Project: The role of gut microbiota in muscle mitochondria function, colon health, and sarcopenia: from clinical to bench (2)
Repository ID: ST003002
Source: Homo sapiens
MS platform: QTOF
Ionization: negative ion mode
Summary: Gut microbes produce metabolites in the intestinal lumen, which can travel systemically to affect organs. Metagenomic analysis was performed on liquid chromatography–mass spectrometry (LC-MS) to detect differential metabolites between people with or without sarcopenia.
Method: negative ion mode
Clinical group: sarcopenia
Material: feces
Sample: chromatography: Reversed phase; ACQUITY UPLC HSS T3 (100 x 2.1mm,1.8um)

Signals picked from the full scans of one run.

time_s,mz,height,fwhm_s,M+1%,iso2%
496,455.246,5.7e3,5,28,6
498,391.285,3.5e4,3,18,3
498,427.261,9.9e3,3,20,26
498,783.575,3.0e3,2,38,-
498,454.280,1.8e3,3,29,-
498,476.274,2.8e3,3,26,-
500,61.989,4.0e3,8,-,-
500,473.317,1.6e3,4,-,-
500,389.269,1.6e3,4,24,-
500,576.301,1.5e3,3,32,-
501,474.311,1.2e3,4,43,-
501,436.337,1.6e5,4,40,6
501,499.332,8.3e4,3,38,7
501,873.679,2.5e4,2,85,32
501,536.261,2.3e4,3,46,12
501,550.328,3.3e3,3,47,16
501,472.312,3.2e3,4,-,-
501,521.312,2.6e3,5,41,-
501,315.253,1.2e3,4,-,-
501,895.659,1.1e3,3,86,53
501,435.329,1.1e3,4,-,-
506,185.154,2.3e3,18,-,-
507,315.253,1.8e3,3,-,-
509,452.277,1.7e3,4,23,-
510,573.326,1.1e3,3,35,-
511,216.880,1.0e3,35,-,-
513,211.946,1.0e3,15,-,-
513,245.895,3.0e3,44,-,-
514,243.899,9.2e3,45,-,-
516,209.949,7.2e3,15,16,-
516,225.926,1.3e3,16,-,-
517,197.906,1.8e3,44,-,-
518,415.280,2.5e3,3,25,-
520,537.254,1.5e3,5,25,-
521,452.278,7.1e4,4,14,2
521,905.560,4.1e3,3,38,10
521,552.202,3.8e3,4,37,7
521,255.232,1.8e3,4,21,-
523,118.919,3.4e3,129,-,-
526,554.344,3.8e3,4,23,-
526,557.319,2.4e3,4,24,-
526,530.299,1.5e3,4,25,32
526,612.258,1.2e3,5,32,-
527,271.227,3.1e3,3,14,-
529,239.066,1.5e3,5,-,-
530,537.323,1.6e3,6,31,-
531,209.949,3.7e3,31,-,-
531,383.243,4.9e3,3,20,-
531,59.015,2.6e3,4,-,-
531,359.198,1.9e3,3,18,40
532,345.263,3.3e3,3,21,-
532,321.219,1.2e3,3,-,-
533,295.227,3.5e3,3,19,-
533,351.254,1.2e3,4,-,-
536,271.227,1.4e3,4,-,-
537,146.966,1.6e3,88,-,-
537,355.263,1.6e3,18,-,-
537,478.292,2.1e3,6,29,-
542,199.170,1.6e3,42,-,-
545,257.211,1.5e3,39,-,-
546,429.295,1.5e3,6,28,-
555,297.243,1.9e4,3,16,-
556,333.219,2.0e3,4,17,30
556,114.934,2.1e3,162,-,-
557,116.929,6.2e4,166,-,-
557,375.290,2.6e4,4,18,3
557,751.585,3.9e3,3,51,11
557,411.266,2.0e3,4,26,32
561,568.360,1.1e3,5,33,-
562,571.334,1.2e3,5,32,-
563,243.899,3.4e3,17,-,-
563,245.894,1.2e3,18,-,-
567,351.253,2.8e3,4,25,-
567,209.949,1.5e3,24,18,-
574,199.170,1.3e3,4,-,-
576,205.160,2.2e3,3,-,-
576,213.186,1.4e3,23,-,-
578,249.186,1.5e4,3,14,-
578,295.227,3.2e3,4,16,-
585,375.289,1.1e4,3,20,-
585,435.310,3.0e3,4,24,-
585,411.268,2.0e3,5,23,31
585,751.585,1.8e3,3,53,-
589,381.260,1.1e3,3,-,-
591,384.236,2.4e3,6,-,-
591,134.895,1.5e5,4,-,-
591,299.259,1.4e5,5,14,1
591,136.892,3.8e4,4,8,2
591,335.235,2.6e4,4,15,24
591,99.926,1.6e4,75,-,-
591,135.895,1.1e4,4,-,-
591,399.183,8.2e3,2,23,-
591,117.929,5.5e3,169,-,-
591,115.921,4.9e3,4,-,-
591,132.900,3.9e3,4,-,-
591,161.914,3.3e3,5,-,-
591,621.505,1.7e3,4,42,-
591,357.216,1.2e3,5,-,-
596,373.273,2.1e3,4,29,-
596,253.794,1.1e3,10,-,-
598,213.186,1.3e3,4,-,-
598,153.868,1.1e3,29,-,-
605,297.243,2.7e4,3,13,-
606,333.219,1.7e3,4,-,-
612,251.201,3.3e3,3,14,-
613,216.853,1.3e3,48,-,-
623,413.290,4.4e3,3,19,-
624,389.245,5.2e3,3,22,26
627,373.250,1.6e3,3,-,-
630,277.217,1.4e4,4,15,-
634,271.227,5.0e3,3,13,-
635,61.989,2.1e3,6,-,-
636,283.263,3.2e3,8,22,-
661,279.232,2.7e3,10,-,-
662,115.921,1.0e4,31,-,-
662,134.895,1.3e5,10,7,26
662,132.900,3.6e3,10,-,-
663,158.939,3.8e4,3,9,2
663,379.157,6.7e3,2,21,-
663,114.949,3.1e3,4,-,-
663,429.194,1.9e3,2,-,-
663,100.926,1.5e3,10,-,-
663,365.245,1.4e3,3,-,-
663,156.944,1.1e3,8,-,-
664,161.914,7.1e3,30,-,-
666,234.819,1.8e3,32,28,-
673,154.973,6.3e3,184,-,-
674,982.987,1.9e3,542,-,-
683,465.303,1.7e3,23,32,-
693,514.891,1.1e3,194,-,-
694,134.894,4.7e4,6,8,27
694,132.900,1.7e3,5,-,-
695,255.232,1.9e3,6,-,-
697,362.939,4.7e3,193,-,-
700,137.892,1.2e3,13,-,-
702,114.949,2.0e3,14,-,-
703,158.939,2.5e4,13,9,-
703,381.173,1.8e4,3,23,4
704,498.914,2.6e3,210,-,-
706,384.934,2.4e3,167,-,-
706,110.984,1.0e3,119,-,-
707,1035.990,6.3e3,335,-,-
709,381.173,4.7e4,3,21,4
709,116.928,4.5e4,4,-,-
709,99.926,9.3e3,13,11,-
709,281.247,6.4e3,4,16,-
709,117.929,3.8e3,6,-,-
709,114.934,2.1e3,4,-,-
709,216.853,1.3e3,4,-,-
709,379.178,1.3e3,3,-,-
709,118.927,1.1e3,5,-,-
712,1033.988,4.0e5,435,-,-
713,68.996,9.3e3,180,-,-
716,393.892,1.4e3,186,-,-
720,112.986,1.2e5,178,1,-
720,1034.990,7.5e4,338,-,-
722,248.960,8.4e3,164,5,-
723,378.917,2.4e3,138,-,-
724,158.939,1.9e4,3,10,-
724,114.949,1.5e3,3,-,-
724,103.977,1.2e3,2,-,-
725,116.929,1.0e5,2,-,-
725,99.926,1.4e4,3,10,-
725,117.929,7.5e3,2,-,-
725,146.966,2.9e3,3,-,-
725,114.934,2.8e3,2,-,-
725,61.989,2.1e3,3,-,-
725,118.927,1.8e3,2,-,-
725,197.963,1.1e3,3,-,-
725,143.991,2.7e3,2,-,-
726,101.002,1.6e3,3,-,-
726,141.017,1.3e5,2,2,-
726,417.321,2.8e4,4,20,2
726,59.015,1.8e4,2,-,-
726,305.022,1.4e4,2,7,-
726,387.025,1.2e4,2,-,-
726,363.251,8.9e3,3,16,-
726,223.020,7.8e3,2,-,-
726,469.028,5.3e3,2,-,-
726,445.253,3.2e3,2,18,-
726,194.989,2.8e3,3,-,-
726,527.256,1.9e3,2,-,-
726,493.292,1.3e3,4,31,-
727,281.248,1.5e4,5,17,-
727,118.919,4.1e4,2,-,-
728,393.277,3.3e3,2,22,28
728,283.028,2.4e3,2,-,-
728,102.924,1.9e3,3,-,-
728,381.008,1.3e3,3,-,-
729,201.025,2.4e4,3,15,10
729,343.036,8.7e3,2,33,28
729,299.005,3.9e3,9,-,-
729,501.024,1.5e3,2,-,-
729,441.016,1.4e3,2,-,-
729,157.035,1.2e3,3,-,-
729,346.010,1.0e3,2,-,-
729,359.014,1.6e4,3,18,12
729,517.002,4.2e3,2,22,23
729,674.990,1.3e3,3,-,-
730,378.983,3.9e3,4,20,13
730,456.994,2.7e3,6,15,-
730,536.972,1.1e3,3,-,-
730,217.003,1.7e5,6,4,1
730,374.992,6.3e4,3,7,9
730,532.980,1.5e4,3,11,9
730,173.013,7.7e3,7,7,-
730,690.968,4.2e3,3,19,15
730,550.952,2.8e3,3,18,49
730,614.983,2.3e3,4,24,23
730,772.971,1.3e3,4,-,-
730,708.940,1.1e3,3,-,-
731,234.975,1.5e4,5,6,33
731,392.964,5.9e3,4,15,35
731,220.995,1.9e3,6,-,-
731,410.936,2.9e3,4,15,77
733,210.930,1.3e3,9,-,-
734,980.013,2.2e3,14,-,-
734,237.950,1.2e3,7,-,-
736,61.989,1.2e3,8,-,-
738,146.966,1.4e3,5,-,-
739,219.977,2.5e3,11,-,-
740,192.958,3.1e3,8,-,-
741,177.912,1.2e3,4,-,-
741,145.865,1.0e3,4,-,-
741,219.849,2.8e3,2,-,-
741,255.822,2.4e3,2,-,-
742,153.869,2.9e3,9,-,-
742,155.865,2.0e3,8,-,-
743,197.808,4.1e4,6,-,-
743,195.811,3.4e4,20,-,-
743,199.805,1.7e4,6,-,-
743,160.842,1.6e4,19,-,-
743,162.840,1.5e4,19,-,-
743,164.837,5.0e3,5,-,-
743,134.894,4.2e3,12,-,-
743,201.802,2.9e3,6,-,-
743,118.927,2.3e3,11,-,-
743,193.815,1.2e3,5,-,-
743,190.853,1.1e3,5,-,-
743,955.968,1.0e3,4,-,-
743,116.929,1.3e5,10,-,-
743,99.926,1.9e4,12,9,-
743,117.929,9.5e3,13,-,-
743,136.892,1.5e3,10,-,-
744,114.934,3.5e3,13,-,-
744,198.907,1.0e3,17,-,-
745,222.952,1.4e3,14,-,-
746,209.949,3.3e3,6,14,14
746,243.899,2.4e3,6,-,-
746,245.895,1.0e3,4,-,-
747,257.819,2.1e3,9,-,-
748,255.821,2.1e3,11,-,-
748,217.003,2.7e3,13,-,-
751,146.966,1.1e3,16,-,-
753,195.933,1.2e3,19,-,-
754,221.850,2.9e3,17,-,-
756,225.926,1.9e3,15,-,-
756,219.852,3.4e3,15,-,-
756,141.868,2.1e3,15,-,-
757,143.866,1.6e3,16,-,-
760,197.903,1.4e3,39,-,-
763,232.874,3.1e3,18,-,-
763,151.887,1.3e3,26,-,-
764,194.928,6.7e3,23,-,-
764,216.909,3.6e3,19,-,-
764,330.842,1.8e3,16,-,-
764,292.895,2.3e3,19,-,-
764,96.961,8.4e5,18,-,-
765,79.958,3.5e4,16,-,-
765,97.960,3.5e3,16,-,-
765,254.949,1.9e3,25,-,-
765,178.951,1.2e3,26,-,-
765,98.957,2.3e4,16,-,-
766,81.954,1.5e3,13,-,-
766,254.856,1.9e3,25,-,-
767,167.882,1.7e3,33,-,-
768,247.839,4.1e3,21,16,-
775,210.900,2.1e3,40,-,-
